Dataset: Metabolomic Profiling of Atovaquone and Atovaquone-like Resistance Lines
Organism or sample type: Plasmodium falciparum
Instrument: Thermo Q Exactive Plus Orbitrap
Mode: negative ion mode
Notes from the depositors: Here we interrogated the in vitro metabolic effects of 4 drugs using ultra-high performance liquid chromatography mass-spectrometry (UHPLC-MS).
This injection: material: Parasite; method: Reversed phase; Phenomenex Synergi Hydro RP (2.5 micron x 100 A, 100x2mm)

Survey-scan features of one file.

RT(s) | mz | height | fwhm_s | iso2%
50 | 201.025 | 2.0e6 | 6 | 14
51 | 283.028 | 4.8e5 | 7 | 13
54 | 156.991 | 7.6e5 | 7 | 8
54 | 223.020 | 2.1e6 | 8 | 1
54 | 305.023 | 1.1e6 | 7 | -
54 | 387.026 | 4.6e5 | 6 | 2
163 | 159.939 | 3.1e5 | 283 | -
261 | 87.045 | 5.0e6 | 238 | -
264 | 156.103 | 3.5e5 | 363 | -
274 | 116.928 | 7.2e6 | 264 | -
274 | 158.939 | 2.3e6 | 277 | -
280 | 117.929 | 8.4e5 | 254 | -
280 | 114.934 | 3.8e5 | 252 | -
281 | 96.969 | 6.0e5 | 184 | -
352 | 249.978 | 6.9e5 | 252 | -
367 | 87.045 | 4.7e6 | 75 | -
367 | 151.061 | 2.1e6 | 64 | 1
385 | 232.975 | 1.3e6 | 179 | -
407 | 291.988 | 4.1e5 | 103 | -
408 | 264.160 | 4.8e5 | 6 | -
416 | 370.133 | 3.1e5 | 6 | -
418 | 172.098 | 1.8e6 | 5 | -
418 | 232.119 | 1.2e6 | 6 | -
418 | 304.230 | 9.1e5 | 7 | -
418 | 218.103 | 3.7e5 | 2 | -
418 | 204.124 | 5.4e5 | 6 | -
419 | 100.933 | 4.5e5 | 32 | -
420 | 218.103 | 4.8e5 | 4 | -
420 | 191.073 | 4.3e5 | 7 | -
421 | 354.138 | 4.6e5 | 5 | -
421 | 310.202 | 2.0e6 | 5 | -
421 | 172.134 | 1.2e6 | 5 | -
421 | 384.148 | 7.6e5 | 5 | -
421 | 174.113 | 5.1e5 | 5 | -
421 | 289.213 | 5.0e5 | 5 | -
421 | 296.186 | 4.3e5 | 7 | -
421 | 331.260 | 4.2e5 | 4 | -
421 | 285.255 | 4.0e5 | 7 | -
421 | 280.239 | 3.7e5 | 4 | -
421 | 202.145 | 3.5e5 | 5 | -
421 | 290.197 | 3.2e5 | 7 | -
422 | 345.276 | 8.4e5 | 7 | -
422 | 346.092 | 4.0e5 | 5 | 39
422 | 368.153 | 3.5e5 | 6 | -
423 | 117.036 | 3.2e5 | 8 | -
423 | 175.097 | 5.5e5 | 83 | -
423 | 119.032 | 3.4e5 | 12 | -
424 | 158.890 | 8.8e5 | 25 | -
424 | 160.889 | 5.4e5 | 26 | -
426 | 96.970 | 2.4e6 | 53 | -
426 | 164.889 | 1.4e6 | 26 | -
426 | 178.973 | 1.1e6 | 67 | -
426 | 162.888 | 1.0e6 | 25 | -
426 | 161.889 | 9.4e5 | 26 | -
426 | 162.893 | 6.3e5 | 30 | -
426 | 163.890 | 6.0e5 | 26 | -
426 | 204.904 | 3.5e5 | 40 | -
427 | 166.891 | 5.6e5 | 26 | -
427 | 160.892 | 4.5e5 | 24 | -
427 | 159.894 | 4.3e5 | 31 | -
427 | 156.895 | 4.1e5 | 27 | -
429 | 240.871 | 3.5e5 | 38 | -
440 | 211.074 | 5.4e5 | 69 | -
440 | 186.966 | 4.6e5 | 64 | -
440 | 92.928 | 3.3e5 | 42 | -
443 | 208.074 | 3.2e5 | 42 | -
449 | 89.024 | 3.2e6 | 82 | -
449 | 171.027 | 2.1e6 | 102 | -
449 | 321.231 | 1.2e6 | 51 | 29
449 | 157.012 | 4.2e5 | 84 | -
449 | 192.958 | 4.0e5 | 61 | -
449 | 146.983 | 3.8e5 | 47 | -
450 | 253.030 | 4.0e5 | 97 | -
454 | 129.056 | 3.5e5 | 150 | -
454 | 156.991 | 3.2e5 | 149 | -
455 | 261.029 | 4.5e5 | 100 | -
455 | 157.087 | 3.2e5 | 150 | -
455 | 103.040 | 6.9e6 | 141 | -
455 | 121.029 | 3.4e6 | 186 | -
455 | 142.020 | 1.9e6 | 150 | -
455 | 116.972 | 1.7e6 | 73 | -
455 | 159.102 | 9.8e5 | 114 | -
455 | 160.998 | 9.1e5 | 60 | -
455 | 267.046 | 7.4e5 | 122 | -
455 | 118.969 | 5.7e5 | 66 | -
455 | 119.035 | 5.6e5 | 103 | -
458 | 128.035 | 4.4e5 | 77 | -
460 | 185.043 | 4.1e6 | 140 | -
460 | 229.069 | 3.2e5 | 100 | -
467 | 305.023 | 1.3e6 | 147 | -
468 | 223.020 | 4.3e6 | 149 | -
468 | 291.007 | 5.1e5 | 111 | -
470 | 155.071 | 4.9e5 | 150 | -
481 | 135.045 | 3.8e5 | 151 | -
482 | 194.095 | 1.1e6 | 86 | -
482 | 196.092 | 3.6e5 | 79 | -
483 | 141.017 | 4.1e7 | 150 | -
483 | 127.001 | 5.1e6 | 149 | -
483 | 209.004 | 1.1e6 | 146 | -
483 | 112.986 | 4.5e5 | 149 | -
